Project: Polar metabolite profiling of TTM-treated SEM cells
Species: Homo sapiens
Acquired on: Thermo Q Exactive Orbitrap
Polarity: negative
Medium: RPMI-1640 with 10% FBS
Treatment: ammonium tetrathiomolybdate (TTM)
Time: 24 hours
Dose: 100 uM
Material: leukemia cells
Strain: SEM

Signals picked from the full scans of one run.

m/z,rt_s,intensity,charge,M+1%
105.019,681,1.2e7,-,-
280.960,681,6.7e6,1,5
203.000,681,5.3e6,1,6
149.009,682,8.5e6,1,4
72.993,682,7.4e6,1,4
358.938,682,5.8e6,1,13
263.021,682,4.2e6,-,-
291.016,683,4.1e6,-,-
135.030,687,6.9e7,-,-
165.040,687,8.8e6,-,-
335.042,689,7.6e6,1,12
303.035,689,4.7e6,-,-
88.988,690,2.6e7,-,-
337.022,691,1.8e7,1,11
209.030,694,3.9e7,1,6
279.035,694,7.0e6,1,10
425.038,694,6.3e6,1,14
336.025,694,4.6e6,-,-
165.040,695,6.6e7,1,5
89.991,695,7.4e6,-,-
427.053,695,6.2e6,1,14
304.995,696,1.2e7,1,9
179.019,696,7.6e6,1,8
397.043,696,3.9e6,1,11
307.011,698,4.4e7,1,10
306.015,698,1.1e7,-,-
88.988,699,3.6e8,1,2
220.939,699,6.5e7,1,3
298.916,699,3.4e7,-,-
277.000,699,7.8e6,1,9
204.979,699,4.8e6,1,7
132.995,699,4.1e6,-,-
148.954,701,1.6e7,1,3
233.011,702,4.3e6,1,8
115.003,710,4.3e6,1,5
232.046,711,1.1e7,1,8
219.014,711,1.0e7,-,-
88.988,712,2.1e8,-,-
191.019,712,4.9e7,1,7
276.036,712,3.8e6,1,10
272.041,721,3.6e6,1,12
248.041,722,4.1e7,1,9
204.051,722,2.1e7,1,7
135.030,722,1.1e7,-,-
221.030,726,2.4e7,1,8
207.014,729,3.9e6,1,8
88.988,731,7.3e7,-,-
153.997,735,2.8e7,-,-
106.996,735,5.5e6,-,-
249.025,736,1.1e7,1,9
175.024,736,4.5e6,-,-
153.997,739,3.4e7,-,-
135.030,739,1.0e7,-,-
106.996,739,6.7e6,-,-
105.019,739,5.0e6,-,-
246.990,739,4.4e6,-,-
319.030,745,3.4e7,1,11
123.999,745,5.3e6,-,-
135.030,748,9.6e6,-,-
197.986,749,7.3e7,1,8
133.014,749,5.9e6,1,4
153.997,750,4.9e7,1,6
94.980,750,1.3e7,-,-
106.996,750,9.5e6,-,-
153.997,756,2.9e7,-,-
117.019,756,9.1e6,1,5
203.019,756,5.2e6,-,-
307.030,757,2.3e7,1,10
129.019,757,5.2e6,1,6
201.004,757,3.6e6,1,8
349.041,764,9.0e6,1,14
135.030,768,1.2e7,-,-
337.041,770,1.6e7,1,12
189.004,771,3.2e7,1,7
116.983,777,7.3e6,1,3
197.009,777,5.1e6,1,9
246.990,778,4.6e6,-,-
135.030,782,1.8e7,-,-
263.021,782,8.4e6,-,-
279.052,782,7.9e6,-,-
233.011,782,5.5e6,-,-
351.037,782,5.3e6,-,-
307.030,787,1.5e7,1,13
231.014,788,1.6e7,1,9
159.030,788,1.2e7,1,6
277.020,791,2.0e7,1,10
163.025,791,4.0e6,1,6
135.030,807,1.2e7,-,-
279.052,807,3.6e6,-,-
320.062,816,7.2e6,1,12
279.052,821,7.3e6,-,-
157.014,827,4.3e6,1,7
135.030,833,1.2e7,-,-
135.030,853,2.1e7,-,-
279.052,853,7.9e6,-,-
279.052,866,8.0e6,-,-
173.104,867,3.6e6,1,7
135.030,874,2.2e7,-,-
364.991,874,3.9e6,1,14
194.905,878,7.1e6,-,-
172.958,878,4.9e6,-,-
135.030,884,2.1e7,-,-
172.958,890,5.3e6,-,-
172.958,897,6.0e6,-,-
271.009,906,8.5e6,1,11
94.980,915,1.2e7,-,-
172.958,923,6.3e6,-,-
135.030,927,1.0e7,-,-
135.030,935,1.2e7,-,-
88.988,935,4.3e6,-,-
135.030,965,1.9e7,-,-
279.052,965,4.9e6,-,-
364.991,965,4.7e6,1,17
94.980,1000,1.1e7,-,-
364.991,1004,3.6e6,1,15
94.980,1009,1.1e7,-,-
135.030,1013,1.9e7,-,-
94.980,1018,1.2e7,-,-
394.965,1029,6.5e7,1,16
135.030,1029,2.9e7,1,5
364.990,1029,1.3e7,1,15
165.040,1029,8.7e6,1,5
279.052,1029,7.8e6,1,9
364.990,1039,5.0e6,1,17
94.980,1057,1.1e7,-,-
172.958,1061,8.1e6,-,-
94.980,1063,1.1e7,-,-
135.030,1075,1.7e7,-,-
153.997,1075,4.3e6,-,-
172.958,1082,6.7e6,-,-
153.997,1091,3.7e6,-,-
162.960,1092,5.6e6,-,-
100.985,1097,2.1e7,-,-
166.957,1100,1.5e7,-,-
80.012,1101,5.6e6,1,3
144.975,1102,4.3e6,-,-
80.012,1108,8.7e6,-,-
100.985,1109,4.5e7,1,1
166.957,1109,2.8e7,-,-
140.978,1109,9.2e6,1,1
171.960,1110,7.4e6,-,-
188.939,1111,5.0e7,1,3
312.914,1111,8.0e6,-,-
206.949,1111,7.9e6,-,-
144.975,1111,7.0e6,1,4
184.968,1112,1.2e7,1,4
824.727,1112,9.8e6,1,12
559.814,1112,4.2e6,1,8
96.988,1112,4.0e6,-,-
228.931,1113,1.5e8,1,3
122.967,1113,5.3e7,1,1
268.924,1113,4.6e7,1,3
347.885,1113,2.3e7,1,5
367.881,1113,2.1e7,1,6
277.924,1113,9.6e6,1,4
343.896,1113,5.4e6,1,5
204.970,1113,3.9e6,1,6
162.960,1114,1.5e8,1,1
400.867,1114,8.9e7,1,5
334.896,1114,8.9e7,1,4
294.903,1114,6.6e7,1,3
440.860,1114,3.7e7,1,5
506.831,1114,2.0e7,1,7
612.798,1114,1.9e7,1,9
546.823,1114,1.3e7,1,7
202.952,1114,5.4e6,-,-
930.691,1114,5.2e6,-,-
80.012,1116,9.1e6,1,3
718.762,1116,6.5e6,1,12
145.983,1116,4.5e6,1,4
269.958,1116,4.3e6,1,7
197.986,1118,1.3e7,1,7
153.997,1118,9.7e6,-,-
135.030,1118,7.7e6,1,6
80.012,1119,7.9e6,-,-
171.960,1126,4.5e6,-,-
144.975,1132,3.9e6,-,-
135.030,1139,4.2e6,-,-
100.985,1141,1.7e7,-,-
244.905,1142,8.2e6,1,3
204.913,1143,8.6e6,1,2
178.934,1143,5.5e6,1,1
310.877,1143,5.0e6,1,4
100.985,1147,1.5e7,-,-
116.959,1147,5.4e6,1,1
94.980,1161,9.0e6,-,-
94.980,1194,9.7e6,-,-
